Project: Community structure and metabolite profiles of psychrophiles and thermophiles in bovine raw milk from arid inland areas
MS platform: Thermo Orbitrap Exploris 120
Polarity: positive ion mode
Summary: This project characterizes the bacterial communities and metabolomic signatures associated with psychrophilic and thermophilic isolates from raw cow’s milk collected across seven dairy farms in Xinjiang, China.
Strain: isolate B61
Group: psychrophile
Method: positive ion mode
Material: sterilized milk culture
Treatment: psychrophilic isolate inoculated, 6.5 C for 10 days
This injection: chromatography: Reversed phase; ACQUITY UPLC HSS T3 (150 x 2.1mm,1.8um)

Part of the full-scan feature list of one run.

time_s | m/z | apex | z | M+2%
418 | 863.2221 | 3.1e5 | - | -
418 | 556.1561 | 2.6e5 | - | -
418 | 131.9744 | 2.3e5 | - | -
418 | 712.2347 | 2.1e5 | 1 | -
418 | 848.8032 | 2.0e5 | - | -
418 | 311.1269 | 1.7e5 | - | -
418 | 372.3267 | 1.7e5 | - | -
418 | 459.3301 | 1.2e5 | - | -
419 | 781.7632 | 3.0e5 | - | -
419 | 863.6168 | 2.1e5 | - | -
419 | 104.1072 | 2.1e5 | - | -
419 | 457.3505 | 1.8e5 | - | -
419 | 141.9835 | 1.8e5 | - | -
419 | 454.3744 | 1.5e5 | - | -
419 | 368.2650 | 1.2e5 | - | -
419 | 639.4092 | 2.6e5 | - | -
419 | 938.7826 | 2.4e5 | - | -
419 | 224.1285 | 2.2e5 | - | -
419 | 780.7723 | 2.1e5 | - | -
419 | 975.7787 | 2.0e5 | - | -
419 | 429.3194 | 2.0e5 | - | -
419 | 787.5380 | 2.0e5 | - | -
419 | 912.6362 | 1.8e5 | - | -
419 | 763.2201 | 1.8e5 | - | -
419 | 102.1278 | 1.7e5 | - | -
419 | 399.3085 | 1.5e5 | - | -
419 | 424.3643 | 1.4e5 | - | -
419 | 640.6242 | 1.4e5 | - | -
419 | 723.3876 | 1.4e5 | - | -
419 | 859.8167 | 1.2e5 | - | -
419 | 781.5614 | 3.0e5 | - | -
419 | 816.5887 | 2.7e5 | - | -
419 | 847.6151 | 2.7e5 | - | -
419 | 109.1013 | 1.9e5 | - | -
419 | 316.2849 | 1.6e5 | - | -
419 | 363.1963 | 1.5e5 | - | -
419 | 639.2173 | 1.4e5 | - | -
420 | 153.0913 | 1.7e5 | - | -
420 | 113.0169 | 1.8e5 | - | -
420 | 385.3332 | 1.4e5 | - | -
420 | 561.1117 | 3.9e5 | 1 | -
420 | 521.1185 | 3.8e5 | 1 | -
420 | 595.3826 | 2.8e5 | - | -
420 | 405.2641 | 2.1e5 | - | -
420 | 142.1228 | 1.9e5 | - | -
420 | 565.5675 | 1.8e5 | - | -
420 | 429.0887 | 1.4e5 | - | -
420 | 421.7334 | 1.4e5 | - | -
421 | 118.5278 | 3.2e5 | - | -
421 | 974.7744 | 2.7e5 | - | -
421 | 298.2743 | 2.5e5 | - | -
421 | 615.1404 | 2.1e5 | - | -
421 | 484.4733 | 2.0e5 | - | -
421 | 438.3796 | 1.8e5 | - | -
421 | 101.8580 | 1.4e5 | - | -
421 | 551.3555 | 4.7e5 | - | -
421 | 385.7248 | 2.6e5 | - | -
421 | 843.4109 | 2.3e5 | - | -
421 | 886.4438 | 2.1e5 | - | -
421 | 468.3899 | 1.9e5 | - | -
421 | 475.3276 | 1.8e5 | - | -
421 | 743.1957 | 1.7e5 | - | -
421 | 111.5220 | 2.9e5 | - | -
421 | 358.9803 | 2.2e5 | - | -
421 | 859.2157 | 1.9e5 | - | -
421 | 847.2183 | 4.1e5 | - | -
421 | 324.2899 | 2.9e5 | - | -
421 | 701.5076 | 1.7e5 | - | -
421 | 163.0392 | 1.4e5 | - | -
422 | 464.3069 | 1.8e5 | - | -
422 | 876.7168 | 2.1e5 | - | -
422 | 269.1386 | 4.6e5 | - | -
422 | 458.3486 | 4.5e5 | - | -
422 | 862.2305 | 4.4e5 | - | -
422 | 971.4577 | 4.3e5 | - | -
422 | 466.2417 | 4.1e5 | - | -
422 | 414.3224 | 3.7e5 | - | -
422 | 717.5253 | 3.2e5 | - | -
422 | 370.2955 | 2.6e5 | - | -
422 | 843.6115 | 2.5e5 | - | -
422 | 560.3035 | 2.4e5 | - | -
422 | 654.6042 | 2.2e5 | - | -
422 | 454.3382 | 2.0e5 | - | -
422 | 536.4376 | 1.9e5 | - | -
422 | 111.0078 | 1.3e5 | - | -
423 | 840.2063 | 3.6e5 | - | -
423 | 457.3243 | 2.6e5 | - | -
423 | 226.1805 | 2.5e5 | - | -
423 | 508.3330 | 2.4e5 | - | -
423 | 664.5146 | 2.1e5 | - | -
423 | 420.2601 | 1.4e5 | - | -
423 | 400.1067 | 1.4e5 | - | -
423 | 756.5982 | 3.3e5 | - | -
423 | 863.8145 | 3.2e5 | - | -
423 | 139.0027 | 3.1e5 | - | -
423 | 863.4239 | 3.0e5 | - | -
423 | 844.0128 | 2.8e5 | - | -
423 | 797.5812 | 2.3e5 | - | -
423 | 722.4813 | 2.2e5 | - | -
423 | 647.4603 | 2.1e5 | - | -
